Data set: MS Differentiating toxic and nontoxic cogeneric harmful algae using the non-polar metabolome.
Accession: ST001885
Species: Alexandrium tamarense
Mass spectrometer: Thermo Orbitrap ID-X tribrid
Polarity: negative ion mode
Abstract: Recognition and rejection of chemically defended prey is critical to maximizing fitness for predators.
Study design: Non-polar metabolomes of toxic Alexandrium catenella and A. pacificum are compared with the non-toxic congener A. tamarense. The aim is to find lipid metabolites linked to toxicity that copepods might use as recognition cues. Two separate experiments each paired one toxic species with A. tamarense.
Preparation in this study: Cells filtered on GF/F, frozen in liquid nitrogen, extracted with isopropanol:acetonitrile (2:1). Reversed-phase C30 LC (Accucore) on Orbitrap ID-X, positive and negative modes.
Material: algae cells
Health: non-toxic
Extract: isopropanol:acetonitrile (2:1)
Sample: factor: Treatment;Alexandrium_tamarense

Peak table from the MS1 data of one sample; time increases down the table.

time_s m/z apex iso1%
247 935.555 4.2e5 51
247 861.502 3.2e5 38
247 999.534 2.5e5 88
247 991.581 2.5e5 72
247 873.537 2.5e5 78
247 1101.516 2.0e5 54
247 750.496 1.6e5 44
247 782.245 1.1e5 -
247 156.981 1.0e5 -
248 767.532 3.2e5 49
248 1041.545 3.2e5 82
248 732.495 2.3e5 -
248 947.555 1.1e5 48
248 733.502 4.5e5 52
248 765.483 2.4e5 -
248 645.450 1.2e5 -
248 811.465 1.1e5 -
248 816.522 1.1e5 -
249 759.518 3.8e5 43
249 814.525 3.1e5 -
249 632.489 2.2e5 -
249 1059.592 1.7e5 80
249 1571.053 1.0e5 104
249 889.549 6.7e5 67
249 938.531 3.6e5 60
249 880.550 1.0e5 -
250 892.541 4.6e5 52
250 858.610 3.3e5 59
250 812.509 2.1e5 54
250 636.476 1.6e5 47
250 776.532 1.6e5 53
250 1600.077 1.3e5 103
250 1265.982 1.2e5 -
251 890.525 4.9e5 50
251 936.515 3.1e5 69
251 762.508 1.9e5 49
251 758.579 1.4e5 53
251 337.029 1.1e5 -
251 714.493 3.7e5 41
251 760.483 2.7e5 50
252 932.647 6.4e5 77
252 583.414 2.3e5 27
253 870.610 3.3e5 47
253 906.556 2.1e5 59
253 952.546 1.7e5 65
253 878.561 6.7e5 46
253 792.561 2.9e5 37
253 800.545 2.6e5 56
253 838.551 2.5e5 69
253 849.585 1.8e5 43
253 813.490 1.4e5 39
253 908.611 1.4e5 87
253 291.008 1.3e5 -
253 714.544 1.2e5 -
253 961.611 1.1e5 -
253 870.593 1.0e5 72
254 724.573 4.9e5 43
254 734.467 3.0e5 35
254 764.568 2.2e5 47
254 690.531 2.0e5 48
254 924.551 1.8e5 48
254 610.460 1.4e5 -
254 771.527 1.2e5 -
254 688.477 4.8e5 43
254 1050.520 1.6e5 51
254 649.468 1.2e5 -
255 917.544 2.3e5 62
255 830.615 1.8e5 61
255 1231.716 1.6e5 62
255 574.484 1.2e5 -
256 832.616 5.9e5 44
256 1029.596 3.5e5 65
256 821.467 2.5e5 58
256 707.489 2.2e5 51
256 495.454 2.2e5 28
256 1015.529 1.4e5 -
256 846.610 1.0e5 57
256 751.496 5.6e5 50
256 383.353 3.9e5 -
256 993.596 1.7e5 -
256 933.517 1.6e5 55
256 702.493 1.4e5 -
256 543.410 1.1e5 -
256 212.911 1.0e5 -
257 1550.087 2.9e5 103
257 967.508 2.5e5 73
257 750.500 2.0e5 -
257 949.620 1.3e5 -
257 630.477 3.5e5 31
257 759.527 2.9e5 49
257 1057.576 2.9e5 72
257 1287.733 2.6e5 70
257 789.511 2.5e5 41
257 814.532 1.7e5 -
257 806.540 1.5e5 -
257 1136.675 1.4e5 75
257 983.503 1.3e5 -
257 341.145 1.0e5 -
258 589.450 2.4e5 39
258 1041.545 2.1e5 77
258 487.020 1.3e5 -
258 894.595 1.1e5 66
258 384.356 1.0e5 -
258 997.647 6.2e5 67
258 1121.333 1.4e5 -
258 656.493 1.2e5 49
258 194.989 1.0e5 -
259 688.492 5.3e5 43
259 1423.054 3.7e5 80
259 649.552 1.1e5 -
259 168.836 1.3e5 -
260 1342.025 2.4e5 93
260 647.508 2.2e5 -
260 866.600 1.7e5 53
260 866.564 1.7e5 46
260 806.483 1.7e5 46
260 195.811 1.5e5 -
260 664.516 1.0e5 44
260 830.555 3.8e5 63
260 828.540 2.0e5 38
260 875.530 1.5e5 53
260 758.615 1.4e5 -
260 823.558 1.4e5 53
260 521.470 1.3e5 -
260 197.808 1.3e5 -
262 871.482 5.7e5 50
262 933.539 3.1e5 82
262 872.626 3.1e5 51
262 986.558 1.5e5 65
262 1383.016 1.5e5 104
262 675.568 1.2e5 63
262 868.571 1.1e5 71
263 852.584 4.3e5 55
263 785.542 2.3e5 41
263 747.476 1.9e5 -
263 170.833 1.8e5 -
263 200.859 1.1e5 -
263 757.505 4.3e5 59
263 764.512 3.8e5 35
263 800.516 3.0e5 -
263 293.176 2.7e5 -
263 743.532 2.5e5 30
263 999.534 1.6e5 92
263 172.830 1.2e5 -
263 842.556 1.1e5 82
263 832.499 1.1e5 -
263 835.538 1.1e5 -
264 971.554 6.5e5 67
264 553.494 6.4e5 36
264 1260.017 5.6e5 70
264 299.099 4.0e5 -
264 345.104 2.3e5 -
264 719.452 1.7e5 47
264 721.503 1.6e5 42
264 483.454 1.4e5 -
264 774.479 1.3e5 -
264 981.487 4.8e5 75
264 1027.566 2.1e5 83
264 1011.498 1.6e5 -
265 650.468 5.0e5 -
265 746.488 2.8e5 55
265 1012.501 1.8e5 -
265 1028.887 1.5e5 79
265 731.522 1.5e5 -
265 772.522 1.3e5 -
265 734.431 1.3e5 -
265 659.505 1.2e5 -
265 987.517 1.1e5 -
265 660.501 4.1e5 37
265 1185.994 2.6e5 90
265 589.495 1.8e5 -
265 770.480 1.3e5 -
265 642.490 1.1e5 -
265 1041.593 1.1e5 -
266 755.532 3.0e5 -
266 800.553 2.5e5 68
266 749.525 2.1e5 -
266 997.519 1.7e5 98
266 1437.067 1.6e5 96
267 636.277 2.6e5 -
267 1007.612 1.7e5 67
267 1043.561 1.4e5 83
267 465.018 1.1e5 -
267 915.546 3.2e5 59
267 689.547 1.8e5 -
268 756.535 1.4e5 -
268 1576.094 4.0e5 91
268 1522.059 1.3e5 -
269 1337.026 4.2e5 88
269 688.425 3.3e5 37
269 1039.596 3.3e5 70
269 871.465 3.0e5 33
269 847.444 2.9e5 39
269 231.932 2.7e5 -
269 1125.680 2.1e5 -
269 706.435 1.9e5 44
269 686.467 1.8e5 -
269 821.533 1.5e5 -
269 1570.057 1.3e5 74
269 529.281 1.2e5 -
